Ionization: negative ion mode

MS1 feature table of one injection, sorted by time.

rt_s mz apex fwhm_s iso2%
240 121.028 2.2e1 4 -
240 792.179 1.2e1 2 -
240 163.041 5.1e0 4 -
241 841.295 2.6e1 3 -
241 850.168 5.1e0 3 -
242 205.120 2.0e1 4 -
242 113.024 1.3e1 3 -
242 101.024 1.2e1 4 -
242 717.250 1.2e1 7 -
242 101.939 5.1e0 4 -
243 118.990 6.1e0 5 -
243 447.050 2.8e1 12 -
244 460.126 3.4e1 3 -
244 103.917 9.1e0 5 -
245 786.220 2.5e1 4 -
246 784.143 1.0e1 5 -
246 173.874 6.1e0 4 -
246 581.177 6.1e0 4 -
247 206.972 1.8e1 6 -
249 483.014 4.1e0 3 -
249 134.984 1.1e1 8 -
250 433.196 2.4e1 4 -
250 102.949 2.1e1 10 -
252 736.002 3.6e1 3 -
252 513.207 3.1e1 6 -
252 675.076 2.3e1 2 -
252 467.958 2.0e1 6 -
252 165.018 2.0e1 5 -
252 737.017 1.5e1 3 -
252 457.947 1.0e1 5 -
252 121.028 3.4e1 2 -
252 134.036 3.0e1 4 -
252 413.021 2.8e1 4 -
252 423.971 2.5e1 3 -
252 716.990 2.3e1 2 -
252 192.078 1.4e1 3 -
252 195.024 1.4e1 3 -
252 475.931 8.9e0 4 -
252 774.990 7.1e0 3 -
252 143.952 5.1e0 6 -
253 706.041 3.5e1 3 -
253 441.976 3.5e1 3 -
253 241.032 3.0e1 3 -
253 394.966 2.4e1 3 -
253 193.011 2.4e1 7 -
253 165.012 1.8e1 5 -
253 147.003 1.5e1 3 -
253 148.013 1.4e1 3 -
253 136.014 1.3e1 4 -
253 413.034 1.4e1 4 -
254 116.930 2.5e1 6 -
254 283.107 1.3e1 2 -
255 747.238 2.1e1 7 -
256 162.981 1.0e1 3 -
256 173.869 7.1e0 4 -
256 825.238 1.8e1 4 -
257 1250.289 2.7e1 3 -
257 700.070 2.6e1 4 -
257 323.044 2.1e1 3 -
257 785.154 6.4e0 4 -
257 690.071 6.1e0 3 -
258 667.201 3.2e1 3 -
258 113.026 1.6e1 2 -
258 602.636 1.5e1 4 -
258 236.121 1.2e1 4 -
258 409.104 1.1e1 4 -
258 657.147 1.1e1 4 -
258 183.018 1.6e1 6 -
259 117.931 5.0e0 6 -
260 477.057 5.1e0 4 -
260 729.220 7.1e0 8 -
261 145.926 9.1e0 4 -
261 944.329 7.1e0 4 -
262 740.191 3.0e1 6 -
262 454.135 8.1e0 3 -
263 611.162 2.0e1 6 -
263 676.260 6.1e0 5 -
263 101.023 2.0e1 3 -
264 102.947 2.0e1 6 -
264 119.036 1.3e1 3 -
264 229.014 6.4e0 5 -
264 698.204 1.2e1 4 -
265 146.938 1.5e1 8 -
265 206.970 1.4e1 7 -
265 134.987 1.1e1 3 -
265 117.926 9.1e0 5 -
266 522.204 2.3e1 4 -
266 190.919 7.1e0 5 -
267 779.299 6.1e0 3 -
268 617.252 3.4e1 3 -
268 100.933 5.1e0 8 -
268 183.015 1.3e1 6 -
269 777.250 1.7e1 10 -
269 183.009 1.3e1 7 -
269 634.268 8.9e0 3 -
269 134.983 6.1e0 3 -
270 578.979 2.8e1 4 -
271 462.039 9.1e0 4 -
271 259.011 3.2e1 4 -
271 226.874 1.9e1 3 -
272 544.061 1.8e1 3 -
272 779.251 7.1e0 4 -
272 739.203 3.5e1 4 -
272 545.040 3.4e1 4 -
272 465.063 2.7e1 3 -
272 289.077 1.4e1 4 -
273 777.240 1.0e1 3 -
273 528.106 2.9e1 5 -
273 483.104 1.5e1 4 -
274 581.185 2.5e1 5 -
274 740.188 1.3e1 5 -
274 536.067 1.5e1 3 -
274 179.051 1.0e1 5 -
275 100.930 6.1e0 8 -
277 693.114 1.9e1 4 -
277 604.102 1.6e1 4 -
277 722.080 1.6e1 4 -
277 779.288 1.0e1 4 -
277 668.030 1.0e1 4 -
277 989.369 5.1e0 5 -
278 630.061 3.3e1 3 -
278 674.065 1.7e1 4 -
278 991.345 1.6e1 4 -
279 115.919 1.4e1 7 -
279 117.926 9.1e0 7 -
279 959.363 3.0e1 4 -
279 386.109 1.5e1 3 -
279 183.010 1.5e1 5 -
279 530.004 1.2e1 4 -
280 427.191 3.0e1 3 -
281 306.068 6.1e0 7 -
282 721.239 8.0e0 4 -
283 419.126 1.8e1 4 -
283 803.227 1.3e1 7 -
283 173.079 1.2e1 3 -
283 190.923 7.1e0 8 -
284 829.265 6.1e0 4 -
285 718.261 3.0e1 5 -
285 101.022 1.6e1 5 -
285 779.248 8.1e0 4 -
287 102.947 1.7e1 18 -
287 162.982 1.0e1 7 -
287 134.984 9.1e0 7 -
287 100.928 6.1e0 4 -
287 118.996 6.1e0 3 -
288 632.076 2.1e1 4 -
288 856.299 8.1e0 3 -
288 463.136 2.9e1 4 -
288 539.328 1.5e1 5 -
288 919.294 1.3e1 5 -
288 595.194 1.2e1 3 -
288 115.920 1.1e1 6 -
288 162.975 8.1e0 5 -
289 605.056 2.1e1 4 -
289 530.092 7.1e0 5 -
289 771.234 3.0e0 4 -
289 919.277 2.1e1 4 -
289 117.925 9.1e0 5 -
290 761.262 1.5e1 5 -
290 665.157 2.2e1 5 -
290 183.012 1.7e1 6 -
291 134.989 1.0e1 5 -
291 103.915 9.1e0 4 -
291 132.861 3.0e0 3 -
293 195.064 2.3e1 3 -
293 899.105 1.5e1 3 -
293 1469.122 1.4e1 4 -
293 905.260 1.0e1 3 -
294 1128.038 2.6e1 8 -
294 371.065 2.6e1 4 -
294 489.949 1.6e1 8 -
294 437.976 2.5e1 5 -
294 394.000 2.4e1 3 -
294 135.047 2.2e1 6 -
294 477.053 1.9e1 5 -
294 206.090 1.3e1 6 -
294 1093.089 1.1e1 3 -
294 859.000 9.6e0 3 -
295 749.060 3.5e1 5 -
295 764.047 3.4e1 4 -
295 650.181 2.9e1 6 -
295 1467.114 2.7e1 3 -
295 1125.045 2.3e1 2 -
295 777.053 2.3e1 9 -
295 1464.100 2.2e1 3 -
295 585.120 2.1e1 3 -
295 1355.234 1.9e1 3 -
295 420.985 1.8e1 4 -
295 151.040 1.8e1 7 -
295 747.038 2.9e1 5 -
295 479.994 2.7e1 4 -
295 203.070 1.9e1 4 -
295 773.037 1.3e1 4 -
295 767.028 1.0e1 3 -
295 1139.139 9.1e0 4 -
296 481.982 2.9e1 5 -
296 769.023 2.6e1 6 -
296 770.032 2.3e1 4 -
296 751.069 2.1e1 4 -
296 579.135 1.8e1 5 -
296 115.918 1.7e1 6 -
296 210.047 1.3e1 4 -
296 796.036 8.1e0 3 -
296 446.105 2.7e1 3 -
296 579.126 1.4e1 7 -
297 617.045 2.1e1 5 -
297 403.120 1.1e1 4 -
297 812.272 7.1e0 3 -
297 621.163 6.7e0 4 -
298 150.030 1.1e1 5 -
298 1095.085 1.3e1 4 -
298 824.278 6.1e0 6 -
299 1126.046 3.2e1 5 -
299 770.021 1.7e1 7 -
299 774.075 1.4e1 5 -
299 786.962 1.4e1 4 -
299 1042.160 1.3e1 4 -
299 499.911 1.1e1 4 -
299 338.058 3.5e1 5 -
299 402.126 1.9e1 5 -
299 755.053 1.6e1 5 -
299 209.041 1.4e1 2 -
299 178.840 8.3e0 4 -
299 100.932 7.1e0 4 -
300 231.929 3.5e1 4 -
300 135.042 2.2e1 5 -
300 753.216 1.8e1 4 -
300 764.047 1.7e1 4 -
300 307.165 1.1e1 2 -
300 305.003 8.1e0 3 -
300 747.035 2.1e1 3 -
301 562.115 2.2e1 4 -
301 489.942 1.5e1 3 -
303 118.995 5.6e0 4 -
304 498.153 3.6e1 5 -
304 358.130 2.0e1 4 -
304 117.930 1.0e1 3 -
304 499.160 2.5e1 3 -
305 455.997 7.1e0 3 -
305 229.013 5.7e0 4 -
306 807.265 2.2e1 4 -
306 115.923 1.4e1 8 -
306 615.207 1.8e1 7 -
306 163.036 1.8e1 5 -
306 145.931 1.0e1 8 -
307 163.040 1.7e1 5 -
307 1137.388 3.0e0 6 -
307 610.080 1.7e1 5 -
307 146.938 1.1e1 8 -
308 591.147 1.7e1 5 -
308 152.892 4.1e0 7 -
308 1109.345 3.0e0 3 -
309 730.031 3.3e1 5 -
309 611.103 2.1e1 4 -
309 162.978 7.1e0 4 -
309 535.140 5.1e0 4 -
310 415.190 1.7e1 9 -
310 125.869 7.1e0 9 -
311 134.983 1.2e1 10 -
312 164.041 1.3e1 4 -
312 249.135 1.0e1 5 -
312 725.219 7.1e0 5 -
312 768.254 4.1e0 4 -
312 517.127 1.8e1 4 -
313 753.204 1.6e1 6 -
313 341.103 1.6e1 3 -
313 102.948 2.1e1 13 -
313 112.983 5.5e0 6 -
314 146.938 1.6e1 3 -
314 401.128 1.1e1 4 -
314 145.934 6.7e0 12 -
314 919.253 5.1e0 5 -
314 536.298 7.1e0 5 -
315 429.179 6.1e0 9 -
315 779.312 5.1e0 4 -
315 577.150 2.9e1 7 -
315 262.843 6.1e0 4 -
316 164.047 8.1e0 5 -
316 763.267 1.9e1 4 -
316 207.026 1.4e1 5 -
316 793.300 4.1e0 3 -
317 537.329 1.9e1 5 -
317 662.264 1.7e1 6 -
317 577.002 3.0e1 2 -
317 102.946 1.9e1 3 -
317 632.057 5.1e0 4 -
318 532.082 2.2e1 7 -
318 178.974 7.7e0 3 -
318 127.871 4.1e0 5 -
319 103.917 1.1e1 11 -
319 578.984 6.1e0 4 -
320 162.978 1.1e1 7 -
320 195.064 8.1e0 4 -
320 805.256 7.1e0 3 -
320 834.197 5.0e0 4 -
320 655.108 4.1e0 4 -
320 601.230 1.0e1 5 -
321 457.202 6.1e0 4 -
321 419.135 2.9e1 2 -
321 759.227 2.7e1 6 -
321 469.023 7.1e0 4 -
322 577.169 1.8e1 3 -
322 485.092 6.1e0 8 -
323 223.093 3.1e1 4 -
323 162.982 1.5e1 4 -
323 857.299 8.1e0 3 -
323 787.254 6.1e0 5 -
323 913.293 5.1e0 3 -
324 838.306 1.3e1 2 -
324 229.018 5.1e0 6 -
324 455.116 9.1e0 3 -
324 353.095 7.1e0 6 -
324 658.082 5.1e0 6 -
324 631.220 5.1e0 3 -
325 484.058 2.5e1 6 -
325 599.065 1.0e1 3 -
325 103.923 1.0e1 6 -
325 709.076 7.1e0 4 -
325 134.991 1.0e1 8 -
326 102.948 2.2e1 10 -
326 708.055 8.1e0 5 -
326 691.082 3.4e1 5 -
326 535.305 2.7e1 10 -
327 112.984 8.4e0 3 -
327 747.279 8.1e0 4 -
327 100.933 1.1e1 14 -
327 517.136 6.1e0 6 -
328 532.080 9.1e0 4 -
328 454.192 3.0e0 5 -
329 825.276 8.1e0 5 -
329 792.235 5.9e0 7 -
329 681.352 1.5e1 5 -
329 419.137 7.6e0 2 -
329 760.214 7.1e0 5 -
329 751.261 4.1e0 4 -
330 118.989 9.5e0 2 -
330 478.069 8.1e0 4 -
330 145.928 7.1e0 7 -
330 633.258 7.1e0 3 -
330 206.972 1.8e1 5 -
330 174.871 7.1e0 5 -
331 115.920 1.8e1 5 -
332 649.239 9.1e0 5 -
332 178.973 1.2e1 7 -
332 621.368 8.1e0 5 -
333 103.917 1.2e1 5 -
333 102.949 2.2e1 4 -
333 577.154 1.3e1 8 -
334 146.933 1.3e1 5 -
334 117.927 9.9e0 8 -
334 851.306 8.1e0 4 -
334 791.271 4.1e0 5 -
335 134.986 1.2e1 11 -
335 173.868 9.7e0 7 -
336 127.871 8.4e0 10 -
337 537.329 7.1e0 6 -
337 178.974 1.2e1 4 -
337 724.222 3.0e0 4 -
338 523.343 3.2e1 8 -
338 577.306 6.3e0 3 -
338 576.241 5.1e0 3 -
339 112.983 9.1e0 8 -
339 600.086 4.1e0 5 -
339 757.227 1.5e1 4 -
340 486.070 2.5e1 6 -
341 103.921 1.1e1 4 -
341 679.116 7.4e0 2 -
341 181.122 2.4e1 7 -
341 173.874 8.1e0 3 -
342 678.136 1.5e1 6 -
342 600.224 7.1e0 4 -
342 587.157 2.5e1 7 -
342 575.124 1.7e1 5 -
342 146.939 1.1e1 8 -
343 667.243 4.1e0 4 -
343 664.265 2.0e1 4 -
343 388.158 6.1e0 3 -
343 132.862 5.1e0 6 -
344 603.275 2.5e1 2 -
344 762.201 1.3e1 6 -
344 100.934 9.3e0 5 -
345 693.084 1.3e1 4 -
345 484.045 6.1e0 3 -
346 554.103 2.7e1 5 -
346 367.097 2.6e1 6 -
346 555.107 1.7e1 5 -
346 535.304 8.1e0 5 -
346 133.011 8.1e0 10 -
347 529.284 5.1e0 5 -
347 206.963 1.3e1 4 -
347 613.129 1.1e1 3 -
347 656.113 9.1e0 5 -
347 217.861 8.1e0 4 -
347 524.361 7.1e0 6 -
347 617.326 3.8e0 3 -
348 117.929 1.0e1 3 -
348 173.875 8.3e0 4 -
348 162.982 1.4e1 3 -
348 634.253 6.1e0 6 -
349 127.868 7.1e0 7 -
